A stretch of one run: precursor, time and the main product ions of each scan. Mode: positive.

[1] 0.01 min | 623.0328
Mass, rel_int
269.936, 51
289.944, 77
291.941, 51
331.953, 127
351.957, 119
353.956, 49
393.971, 247
413.977, 143
415.969, 130
455.986, 192
457.985, 90
475.992, 235
477.992, 410
478.988, 48
540.006, 999
541.008, 152
558.016, 369
623.032, 921

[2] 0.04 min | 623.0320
Mass, rel_int
269.936, 53
287.948, 70
289.946, 89
290.927, 56
331.949, 105
351.961, 118
393.971, 259
413.976, 164
415.971, 147
455.986, 230
457.988, 69
475.992, 230
477.990, 405
478.982, 52
540.006, 999
541.007, 97
558.016, 385
623.033, 883

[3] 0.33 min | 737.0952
Mass, rel_int
114.064, 218
115.998, 29
116.066, 304
226.149, 32
235.081, 30
351.949, 33
413.766, 28
540.010, 38
621.924, 62
622.030, 999
623.040, 154
624.023, 37

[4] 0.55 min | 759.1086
Mass, rel_int
121.064, 218
122.060, 58
136.062, 131
167.044, 53
239.088, 49
299.025, 55
299.061, 117
300.053, 99
359.020, 91
539.993, 85
557.896, 49
609.197, 53
620.360, 49
621.871, 50
622.029, 999
623.005, 60
623.044, 59
624.042, 64

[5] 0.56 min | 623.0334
Mass, rel_int
289.942, 92
290.928, 64
331.954, 129
351.957, 123
352.943, 51
353.953, 55
393.969, 205
413.976, 160
415.972, 140
455.989, 211
457.983, 64
475.993, 233
477.991, 421
540.007, 999
541.006, 98
557.947, 50
558.016, 315
623.033, 847

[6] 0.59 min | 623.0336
Mass, rel_int
289.942, 56
291.936, 41
331.952, 135
351.960, 95
373.965, 45
393.966, 214
413.976, 162
415.972, 138
455.988, 199
457.983, 62
475.996, 224
477.990, 350
478.982, 48
539.897, 56
540.009, 999
541.007, 111
558.021, 327
623.032, 853

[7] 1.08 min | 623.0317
Mass, rel_int
287.946, 63
289.943, 77
329.959, 57
331.951, 148
351.960, 99
393.970, 229
413.976, 194
415.972, 160
455.987, 208
457.985, 57
475.991, 245
477.988, 438
478.990, 54
540.005, 999
541.010, 126
558.018, 361
559.024, 54
623.034, 907

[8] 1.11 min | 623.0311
Mass, rel_int
289.941, 71
290.929, 42
331.954, 150
351.958, 87
353.956, 46
393.969, 231
413.972, 126
415.974, 153
455.987, 190
457.988, 56
475.992, 203
477.990, 395
478.987, 53
540.007, 999
541.008, 128
558.018, 362
559.018, 43
623.030, 772

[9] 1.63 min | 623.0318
Mass, rel_int
287.945, 45
289.942, 70
290.927, 49
291.940, 50
331.951, 104
351.956, 82
353.954, 57
393.970, 219
413.977, 183
415.973, 146
455.987, 218
457.981, 59
475.995, 246
477.989, 383
540.006, 999
541.008, 110
558.015, 293
623.032, 955

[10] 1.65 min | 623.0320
Mass, rel_int
125.990, 65
289.941, 61
290.929, 68
331.952, 124
351.960, 92
353.955, 56
393.970, 232
413.977, 176
415.972, 153
455.986, 225
457.980, 71
475.992, 247
477.988, 404
478.986, 64
540.007, 999
541.008, 116
558.018, 380
623.031, 884

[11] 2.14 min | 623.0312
Mass, rel_int
287.943, 66
289.944, 74
290.925, 56
331.951, 146
351.961, 105
393.969, 262
395.963, 62
413.976, 164
415.972, 139
455.987, 202
457.981, 74
475.993, 242
477.989, 447
540.005, 999
541.012, 120
558.016, 378
559.016, 61
623.032, 903

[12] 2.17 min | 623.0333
Mass, rel_int
125.990, 55
289.944, 79
291.936, 59
331.952, 94
351.962, 99
393.972, 227
413.975, 162
415.970, 129
455.988, 221
457.983, 79
475.993, 275
477.989, 366
478.982, 61
539.897, 54
540.006, 999
541.012, 157
558.017, 353
623.032, 972

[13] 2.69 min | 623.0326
Mass, rel_int
125.992, 58
287.946, 71
289.943, 69
329.963, 48
331.952, 159
351.960, 78
353.959, 51
393.970, 246
413.977, 150
415.970, 153
455.986, 206
457.983, 70
475.992, 208
477.990, 464
540.007, 999
541.003, 128
558.017, 354
623.029, 898

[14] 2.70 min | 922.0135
Mass, rel_int
129.044, 32
146.067, 38
175.022, 29
226.022, 34
301.070, 999
301.156, 33
302.066, 84
303.077, 75
324.072, 27
521.912, 30
579.117, 27
677.953, 36
789.999, 37
922.019, 880

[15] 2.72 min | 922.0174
Mass, rel_int
204.039, 26
300.993, 32
301.075, 298
827.200, 30
922.014, 999

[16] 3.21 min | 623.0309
Mass, rel_int
289.944, 91
329.959, 48
331.954, 98
351.961, 103
353.954, 55
393.967, 199
395.963, 46
413.974, 144
415.970, 132
455.984, 201
457.980, 69
475.994, 256
477.989, 356
478.989, 64
540.006, 999
541.009, 126
558.015, 342
623.032, 924

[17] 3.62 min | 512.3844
Mass, rel_int
131.002, 58
134.990, 50
136.046, 51
175.033, 56
175.145, 84
185.097, 61
204.171, 64
216.052, 56
221.038, 52
221.203, 76
262.026, 58
437.231, 61
495.364, 67
497.345, 55
512.382, 999

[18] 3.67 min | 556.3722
Mass, rel_int
119.076, 54
126.020, 60
134.990, 79
217.162, 63
246.112, 65
289.042, 57
342.744, 56
343.148, 61
427.312, 80
511.307, 56
511.355, 192
512.341, 65
556.375, 999

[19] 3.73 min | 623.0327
Mass, rel_int
269.940, 60
289.943, 85
311.948, 63
331.952, 143
351.957, 107
393.969, 259
395.966, 66
413.978, 158
415.973, 156
455.989, 232
457.986, 79
475.994, 244
477.988, 407
539.892, 74
540.006, 999
541.009, 133
558.015, 329
623.031, 857

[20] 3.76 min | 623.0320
Mass, rel_int
125.990, 60
269.940, 75
287.949, 58
289.944, 79
331.953, 110
351.961, 120
353.950, 57
393.968, 267
413.976, 145
415.969, 166
455.987, 200
457.985, 78
475.992, 245
477.989, 403
540.005, 999
541.010, 144
558.015, 330
623.032, 915

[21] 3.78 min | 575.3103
Mass, rel_int
118.987, 29
127.112, 37
140.064, 30
168.107, 38
233.142, 31
251.041, 32
342.800, 30
370.171, 31
390.984, 30
412.214, 34
425.139, 32
434.303, 40
450.143, 37
450.297, 311
451.305, 117
455.297, 35
558.294, 39
575.309, 999

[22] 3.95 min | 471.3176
Mass, rel_int
109.106, 45
199.153, 80
210.075, 52
217.159, 128
245.006, 53
331.204, 53
471.321, 999

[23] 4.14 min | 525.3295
Mass, rel_int
147.993, 37
154.073, 46
159.116, 52
175.152, 40
191.146, 37
194.123, 107
199.142, 46
201.164, 35
233.146, 61
300.120, 36
342.198, 35
391.272, 48
428.925, 40
451.143, 43
510.310, 38
525.331, 999

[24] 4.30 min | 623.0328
Mass, rel_int
125.991, 60
289.941, 82
290.929, 59
291.938, 66
331.951, 114
351.957, 88
353.961, 87
393.970, 249
413.975, 185
415.974, 167
455.985, 204
475.993, 216
477.988, 387
478.985, 65
540.003, 999
541.011, 122
558.016, 314
623.032, 927

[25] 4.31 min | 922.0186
Mass, rel_int
135.002, 40
291.039, 40
560.209, 40
560.284, 55
744.171, 45
791.610, 41
824.775, 40
848.928, 43
922.008, 999

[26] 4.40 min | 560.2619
Mass, rel_int
114.048, 33
150.987, 40
169.988, 35
197.982, 33
241.985, 32
450.679, 33
481.045, 32
558.245, 68
560.264, 999

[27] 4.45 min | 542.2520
Mass, rel_int
124.042, 872
147.996, 909
321.189, 522
429.289, 589
450.230, 500
450.303, 537
451.320, 522
504.251, 723
520.266, 559
525.224, 589
525.290, 574
525.366, 999
540.250, 782

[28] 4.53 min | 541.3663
Mass, rel_int
173.130, 54
175.143, 169
190.137, 44
210.098, 75
217.130, 48
217.152, 114
250.173, 85
267.196, 45
293.196, 86
296.968, 53
312.192, 45
336.165, 47
409.105, 71
496.350, 61
504.270, 77
522.283, 46
525.351, 65
541.360, 999

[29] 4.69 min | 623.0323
Mass, rel_int
289.941, 68
331.952, 122
351.958, 76
353.960, 53
373.959, 45
393.971, 238
413.975, 130
415.970, 152
455.987, 191
457.983, 67
475.992, 247
477.989, 407
478.981, 48
540.006, 999
541.007, 132
558.017, 373
559.020, 44
623.031, 971

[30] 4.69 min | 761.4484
Mass, rel_int
148.003, 47
201.162, 31
464.282, 999
465.288, 246
466.289, 78
467.269, 30
482.294, 140
483.292, 39
486.265, 262
487.267, 92
488.267, 39
500.301, 28
504.275, 279
505.277, 97
522.176, 31
522.285, 630
523.291, 210
524.291, 63

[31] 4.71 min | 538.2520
Mass, rel_int
149.123, 7
355.030, 8
502.229, 110
503.177, 9
503.237, 32
503.703, 8
504.222, 14
504.288, 8
519.892, 9
520.086, 8
520.237, 179
521.110, 12
521.245, 72
522.244, 26
523.249, 12
529.251, 8
536.238, 9
538.252, 999

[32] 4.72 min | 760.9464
Mass, rel_int
175.144, 44
339.268, 51
464.283, 999
465.279, 294
466.254, 39
466.287, 54
482.294, 169
486.180, 38
486.257, 326
487.264, 114
488.272, 51
504.277, 306
505.285, 68
506.291, 45
522.285, 714
523.293, 222
524.294, 79
525.283, 40

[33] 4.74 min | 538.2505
Mass, rel_int
116.039, 13
145.053, 26
148.010, 14
321.256, 39
339.270, 59
396.290, 38
415.304, 18
483.319, 15
501.336, 24
502.225, 101
503.204, 15
503.239, 16
518.218, 16
520.239, 180
521.248, 63
522.184, 23
522.229, 19
538.250, 999

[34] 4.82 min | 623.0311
Mass, rel_int
287.948, 59
289.943, 93
331.953, 152
351.962, 89
353.954, 59
373.965, 61
393.970, 270
413.979, 147
415.972, 126
455.989, 178
457.989, 59
475.992, 243
477.992, 435
478.985, 65
540.006, 999
541.004, 118
558.019, 335
623.034, 886

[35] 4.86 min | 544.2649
Mass, rel_int
283.049, 35
398.088, 41
424.980, 37
501.291, 38
544.265, 999

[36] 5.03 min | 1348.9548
Mass, rel_int
414.298, 599
415.302, 165
416.306, 26
432.309, 999
433.313, 281
434.316, 45
450.319, 773
451.323, 223
452.326, 34
899.636, 306
900.639, 184
901.641, 56

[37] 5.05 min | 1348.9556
Mass, rel_int
414.298, 598
415.302, 180
416.304, 25
432.309, 999
433.313, 283
434.314, 47
450.319, 649
451.323, 198
452.328, 30
899.635, 196
900.639, 118
901.644, 31

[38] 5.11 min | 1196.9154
Mass, rel_int
414.170, 24
414.296, 999
415.233, 21
415.304, 234
416.311, 45
432.309, 127
433.313, 26
472.222, 24
472.260, 21
472.310, 33
494.275, 21
495.296, 20
805.607, 33

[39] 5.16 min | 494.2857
Mass, rel_int
124.998, 49
184.075, 215
313.280, 83
452.248, 36
494.281, 999

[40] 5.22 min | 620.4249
Mass, rel_int
269.932, 47
287.952, 39
289.942, 49
291.936, 53
331.949, 54
351.959, 57
353.962, 60
393.970, 194
413.979, 110
415.971, 159
455.984, 180
457.982, 39
475.991, 178
477.990, 349
540.007, 999
541.012, 86
558.015, 242
559.023, 59

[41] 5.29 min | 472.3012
Mass, rel_int
184.051, 34
268.977, 33
414.938, 38
434.341, 47
447.230, 39
452.377, 52
454.286, 125
455.288, 72
472.295, 999

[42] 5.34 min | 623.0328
Mass, rel_int
289.956, 54
291.935, 50
311.950, 48
331.952, 94
351.959, 110
353.953, 51
393.970, 214
395.967, 87
413.978, 110
415.974, 132
455.990, 220
457.985, 58
475.994, 222
477.987, 429
540.006, 999
541.010, 109
558.014, 311
623.032, 961

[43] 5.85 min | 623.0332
Mass, rel_int
125.993, 55
289.942, 90
291.940, 54
331.952, 122
333.947, 57
351.958, 97
393.966, 259
395.969, 54
413.978, 156
415.970, 156
455.989, 203
475.996, 200
477.987, 439
540.005, 999
541.000, 94
558.016, 287
559.027, 55
623.033, 892

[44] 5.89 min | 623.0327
Mass, rel_int
125.992, 71
269.936, 65
289.937, 112
331.953, 83
351.957, 77
353.958, 80
373.968, 68
393.969, 201
395.964, 61
413.975, 162
415.974, 125
455.989, 178
475.992, 212
477.987, 360
540.004, 932
541.006, 128
558.019, 299
623.031, 999

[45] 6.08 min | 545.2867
Mass, rel_int
104.104, 84
134.999, 35
142.937, 999
146.969, 51
160.950, 43
184.070, 103
264.121, 35
339.288, 72
461.217, 29
485.257, 289
486.256, 102
487.263, 56

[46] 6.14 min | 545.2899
Mass, rel_int
104.108, 103
120.083, 58
142.937, 999
144.931, 55
184.067, 71
199.113, 67
312.919, 68
485.218, 62
485.261, 229
486.238, 52
545.290, 572

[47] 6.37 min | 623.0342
Mass, rel_int
125.991, 65
289.940, 80
331.949, 111
333.947, 66
351.956, 98
353.954, 54
393.969, 289
413.978, 132
415.968, 150
455.988, 179
457.970, 85
475.994, 257
477.985, 362
478.992, 58
540.007, 999
541.009, 127
558.017, 362
623.034, 878

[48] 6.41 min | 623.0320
Mass, rel_int
269.936, 61
287.944, 83
289.942, 116
331.950, 184
351.950, 82
353.961, 87
393.971, 217
413.977, 173
415.966, 164
416.962, 71
455.988, 286
457.991, 103
475.993, 313
477.980, 400
540.009, 999
541.015, 163
558.018, 433
623.033, 974

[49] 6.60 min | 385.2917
Mass, rel_int
105.057, 52
109.091, 80
121.103, 77
125.063, 54
133.096, 71
147.109, 60
168.057, 53
174.996, 74
213.137, 76
241.949, 58
385.287, 999

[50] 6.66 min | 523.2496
Mass, rel_int
104.108, 142
121.066, 51
135.007, 112
136.106, 54
155.011, 78
184.074, 999
341.299, 241
523.244, 96

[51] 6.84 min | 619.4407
Mass, rel_int
287.954, 87
289.939, 58
331.956, 130
351.961, 143
352.937, 57
353.956, 70
393.968, 220
395.968, 59
413.977, 188
415.976, 194
455.980, 205
457.982, 92
475.996, 311
477.981, 302
540.003, 917
541.014, 83
558.014, 247
619.439, 999

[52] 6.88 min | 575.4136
Mass, rel_int
134.998, 26
184.029, 27
236.928, 39
575.410, 999

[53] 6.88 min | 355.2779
Mass, rel_int
107.087, 43
165.095, 38
184.074, 241
185.076, 38
264.273, 140
265.273, 153
355.279, 999

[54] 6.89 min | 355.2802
Mass, rel_int
98.985, 33
109.040, 25
124.990, 25
133.075, 24
136.115, 34
148.084, 26
173.075, 32
184.070, 239
185.066, 31
257.263, 26
264.273, 57
265.242, 31
265.278, 95
355.276, 999

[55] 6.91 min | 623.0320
Mass, rel_int
204.973, 64
289.942, 143
331.953, 167
351.961, 93
353.958, 76
393.970, 386
413.972, 145
415.975, 131
455.986, 204
457.969, 64
475.995, 263
477.990, 367
478.981, 76
539.898, 80
540.007, 999
541.008, 179
558.017, 350
623.030, 939

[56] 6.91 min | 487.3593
Mass, rel_int
139.023, 31
158.959, 32
210.138, 30
262.977, 28
264.275, 33
289.123, 31
487.355, 999

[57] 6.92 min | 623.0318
Mass, rel_int
125.991, 72
289.943, 98
291.942, 71
329.957, 61
331.950, 98
351.959, 90
393.968, 274
395.966, 76
413.969, 123
415.970, 126
455.985, 282
457.979, 94
475.995, 307
477.991, 403
540.005, 896
541.007, 93
558.018, 417
623.031, 999

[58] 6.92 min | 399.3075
Mass, rel_int
184.070, 42
239.118, 23
256.000, 32
274.253, 25
276.261, 23
311.287, 26
399.306, 999

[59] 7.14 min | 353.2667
Mass, rel_int
98.981, 37
105.032, 39
109.099, 32
124.997, 187
126.004, 51
147.064, 42
184.071, 999
185.074, 66
186.082, 36
256.269, 71
264.201, 37
264.268, 545
265.274, 136
315.287, 31

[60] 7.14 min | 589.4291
Mass, rel_int
135.008, 39
164.917, 41
184.074, 49
207.994, 39
262.920, 41
327.251, 44
589.426, 999

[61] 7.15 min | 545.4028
Mass, rel_int
140.064, 32
184.042, 36
184.074, 38
207.999, 30
242.291, 31
296.101, 31
339.035, 33
543.317, 30
545.402, 999

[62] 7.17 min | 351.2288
Mass, rel_int
108.069, 45
116.113, 55
124.979, 81
124.999, 147
184.031, 42
184.071, 999
190.972, 41
264.269, 599
265.270, 139

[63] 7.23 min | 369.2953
Mass, rel_int
255.157, 37
283.256, 51
369.296, 999

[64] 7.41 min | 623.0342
Mass, rel_int
269.934, 93
289.944, 83
290.933, 81
291.942, 74
331.954, 235
333.956, 78
351.956, 103
393.972, 273
413.975, 94
415.974, 159
416.962, 74
455.988, 275
475.995, 233
477.986, 430
540.008, 999
541.014, 139
558.018, 213
623.034, 853

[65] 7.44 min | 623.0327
Mass, rel_int
204.978, 105
269.939, 82
289.926, 84
289.944, 88
290.930, 100
329.960, 76
331.955, 287
393.973, 262
413.975, 205
415.974, 139
455.981, 221
457.971, 86
475.995, 250
477.983, 405
540.007, 999
541.012, 112
558.018, 377
623.032, 966

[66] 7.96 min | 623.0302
Mass, rel_int
289.943, 136
331.951, 210
333.948, 104
351.960, 160
373.971, 108
393.972, 230
411.961, 87
413.978, 164
415.971, 194
455.987, 280
457.993, 97
475.987, 295
477.991, 573
478.997, 99
540.002, 999
541.011, 106
558.013, 351
623.035, 789

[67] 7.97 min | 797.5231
Mass, rel_int
109.101, 56
146.984, 62
184.071, 999
226.952, 139
270.979, 50
339.256, 56
339.291, 110
340.285, 68
361.290, 52
441.222, 54
441.251, 46
459.250, 433
523.426, 59
533.294, 77
669.485, 54
728.569, 55
791.232, 46
797.517, 65

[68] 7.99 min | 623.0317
Mass, rel_int
290.920, 81
291.939, 95
331.955, 177
351.957, 97
352.937, 71
353.961, 111
391.974, 95
393.969, 168
413.972, 85
415.971, 86
455.989, 205
475.989, 153
477.989, 507
478.984, 74
540.006, 961
541.015, 77
558.012, 289
623.032, 999

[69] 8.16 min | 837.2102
Mass, rel_int
146.984, 62
148.957, 59
184.072, 999
185.062, 59
186.076, 54
200.937, 56
226.915, 57
226.952, 348
336.917, 59
355.071, 49
359.007, 51
491.264, 51
586.488, 50
652.541, 50
653.487, 50
776.527, 72
776.589, 98
779.469, 64

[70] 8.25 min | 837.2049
Mass, rel_int
135.004, 69
146.983, 173
158.965, 83
184.024, 101
184.072, 999
185.082, 156
226.949, 440
227.955, 65
286.971, 81
356.071, 105
362.917, 129
430.878, 75
566.887, 88
650.588, 90
652.595, 276
656.553, 63
776.586, 94
837.204, 400

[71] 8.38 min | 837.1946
Mass, rel_int
146.932, 61
146.979, 72
184.072, 999
226.954, 347
239.097, 82
240.107, 65
300.062, 101
355.062, 112
362.917, 141
415.033, 55
430.905, 97
650.583, 109
652.588, 129
653.617, 56
654.568, 76
776.577, 165
834.635, 95
837.200, 697

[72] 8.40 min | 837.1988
Mass, rel_int
167.054, 83
184.073, 999
185.078, 146
200.946, 77
216.928, 78
226.950, 342
239.099, 261
299.074, 105
300.041, 118
357.069, 98
362.908, 107
417.044, 77
650.567, 75
651.563, 99
652.593, 86
653.608, 80
778.490, 80
837.194, 851

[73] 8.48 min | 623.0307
Mass, rel_int
125.993, 103
216.924, 138
289.943, 155
291.941, 108
331.949, 245
351.950, 106
393.962, 239
415.965, 161
455.960, 107
455.994, 154
475.989, 255
477.988, 387
539.936, 135
540.008, 999
541.019, 136
557.936, 101
558.018, 338
623.032, 842

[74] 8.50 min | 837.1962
Mass, rel_int
146.980, 70
158.963, 96
174.957, 52
184.076, 339
226.908, 55
226.950, 344
239.100, 106
241.102, 82
299.055, 97
300.063, 79
355.008, 60
356.073, 120
357.069, 89
362.926, 58
651.572, 63
652.602, 97
776.584, 55
837.193, 999

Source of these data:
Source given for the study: animalia
Instrument: maXis
Preparation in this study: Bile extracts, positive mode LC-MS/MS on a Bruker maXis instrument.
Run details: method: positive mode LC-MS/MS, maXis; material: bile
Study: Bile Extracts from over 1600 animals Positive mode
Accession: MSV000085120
